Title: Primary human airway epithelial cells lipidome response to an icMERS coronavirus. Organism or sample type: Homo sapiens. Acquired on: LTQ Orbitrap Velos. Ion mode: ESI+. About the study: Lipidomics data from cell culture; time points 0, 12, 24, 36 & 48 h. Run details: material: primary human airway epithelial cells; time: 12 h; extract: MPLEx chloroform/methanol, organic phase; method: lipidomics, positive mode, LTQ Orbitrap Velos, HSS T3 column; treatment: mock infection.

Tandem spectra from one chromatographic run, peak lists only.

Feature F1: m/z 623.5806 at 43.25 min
strong (>30%): 286.2270 547.5358
medium (5-30%): 605.4899 567.5244 539.1320 606.6948 565.3442 593.9698 538.3030 503.2259
weak (<5%): 563.3978 581.3217 615.5574

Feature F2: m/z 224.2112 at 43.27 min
strong (>30%): 124.0778 152.1228 138.1331 167.0966
medium (5-30%): 110.0610 164.2106 207.1761 125.1048 127.1534 141.0487 166.1680 139.1058 153.1912 165.1644
weak (<5%): 126.0866 178.1568

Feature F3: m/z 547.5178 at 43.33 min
strong (>30%): 210.1771 530.5560
medium (5-30%): 227.1886 529.5224
weak (<5%): 531.3884

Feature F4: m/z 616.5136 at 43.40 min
strong (>30%): 599.4368 558.5268 598.4698 607.6515 531.2809 280.2396
medium (5-30%): 337.3530 476.3142 581.5284 532.0870 557.0002 308.2744 557.8029 357.2101 477.0005 556.0660 359.1210 505.3916 475.3963 519.2885 559.4852 582.3970

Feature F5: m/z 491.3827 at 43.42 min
strong (>30%): 473.3983
medium (5-30%): 431.3858 483.0835 433.3347 455.5241 474.4233 371.2375 435.2603 407.0411 417.4792 447.3647
weak (<5%): 235.2285 164.9708

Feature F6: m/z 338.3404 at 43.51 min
strong (>30%): 321.3454 303.3549
medium (5-30%): 254.2305 320.2538
weak (<5%): 240.2702 212.2148 226.2128

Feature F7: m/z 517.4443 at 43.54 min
strong (>30%): 405.3893
medium (5-30%): 363.3734 502.5070 406.0298
weak (<5%): 445.4999

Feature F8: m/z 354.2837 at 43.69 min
strong (>30%): 103.0951 175.1410 337.3157
medium (5-30%): 336.4167

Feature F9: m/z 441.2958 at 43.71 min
strong (>30%): 423.3003 357.2639 315.2611 424.3894
medium (5-30%): 283.2841 341.2251 381.3235 356.0691 382.8708 384.4301 367.4362 255.2280 343.3642 411.2729 253.2114 231.2415 353.2054 311.2861 348.0363 385.3738 235.2561 397.0842

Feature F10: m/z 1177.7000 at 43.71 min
strong (>30%): 886.6098 885.6074
medium (5-30%): 884.6039 1133.7137 1177.7030

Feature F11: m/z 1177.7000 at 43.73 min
strong (>30%): 886.7111 885.7335
medium (5-30%): 884.7101
weak (<5%): 1159.8605

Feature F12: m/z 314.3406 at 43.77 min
strong (>30%): 297.0801 297.8371 254.2480
medium (5-30%): 278.1741 228.8707 217.1300 227.1080 171.1527 196.8499 253.2771 212.1805 271.1367 287.3382 282.3539
weak (<5%): 167.9871
